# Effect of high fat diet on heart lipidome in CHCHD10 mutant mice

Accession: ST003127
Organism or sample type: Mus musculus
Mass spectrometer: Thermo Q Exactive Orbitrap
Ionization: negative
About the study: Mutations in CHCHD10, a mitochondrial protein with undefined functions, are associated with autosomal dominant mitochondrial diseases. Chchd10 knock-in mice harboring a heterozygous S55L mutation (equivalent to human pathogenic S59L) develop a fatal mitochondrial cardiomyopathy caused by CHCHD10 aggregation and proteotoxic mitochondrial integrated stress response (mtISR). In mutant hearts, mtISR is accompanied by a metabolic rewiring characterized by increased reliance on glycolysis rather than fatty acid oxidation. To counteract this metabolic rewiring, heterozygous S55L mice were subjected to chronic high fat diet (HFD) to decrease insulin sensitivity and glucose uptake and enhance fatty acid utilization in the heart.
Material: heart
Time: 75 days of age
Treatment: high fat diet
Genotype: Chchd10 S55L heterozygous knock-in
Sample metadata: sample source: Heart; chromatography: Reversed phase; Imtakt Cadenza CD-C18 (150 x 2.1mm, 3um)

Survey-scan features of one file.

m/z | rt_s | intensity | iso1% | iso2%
898.6911 | 1289 | 5.0e4 | - | -
771.4627 | 1289 | 5.0e4 | - | -
1018.7425 | 1291 | 3.8e5 | 69 | 23
752.5509 | 1291 | 2.8e5 | 55 | -
717.4327 | 1291 | 2.2e5 | 45 | 68
779.6520 | 1291 | 2.0e5 | 44 | -
753.4095 | 1291 | 1.5e5 | 43 | 86
904.7449 | 1291 | 1.2e5 | 58 | -
876.6128 | 1291 | 1.0e5 | 52 | -
1222.1209 | 1291 | 8.2e4 | 88 | 52
769.4652 | 1291 | 7.7e4 | - | -
932.7746 | 1291 | 6.8e4 | - | -
933.7800 | 1291 | 6.8e4 | - | -
727.4620 | 1291 | 6.4e4 | - | -
739.5729 | 1291 | 5.8e4 | - | -
836.6185 | 1291 | 5.5e4 | - | -
805.4790 | 1291 | 5.5e4 | - | -
1217.7986 | 1292 | 2.4e5 | - | -
737.4904 | 1292 | 1.8e5 | 48 | -
886.7521 | 1292 | 8.7e4 | 58 | -
789.5219 | 1292 | 6.7e4 | - | -
1086.7300 | 1292 | 6.7e4 | 66 | -
596.5631 | 1292 | 6.4e4 | - | -
1174.7770 | 1292 | 5.3e4 | - | -
733.4962 | 1292 | 5.1e4 | - | -
644.5957 | 1294 | 2.5e5 | 49 | -
1466.9750 | 1294 | 1.8e5 | - | -
841.5704 | 1294 | 1.4e5 | 42 | -
918.7613 | 1294 | 1.1e5 | 63 | -
805.5849 | 1294 | 1.1e5 | - | -
670.5994 | 1294 | 6.0e4 | - | -
298.1562 | 1294 | 5.1e4 | - | -
888.6712 | 1295 | 4.0e5 | 58 | 17
1033.7487 | 1295 | 3.4e5 | 88 | 30
824.5808 | 1295 | 1.9e5 | 53 | -
781.4234 | 1295 | 6.5e4 | - | -
892.5669 | 1295 | 6.4e4 | - | -
1248.1346 | 1295 | 5.4e4 | - | -
618.5814 | 1296 | 4.4e5 | 37 | 12
863.6594 | 1296 | 2.4e5 | 42 | -
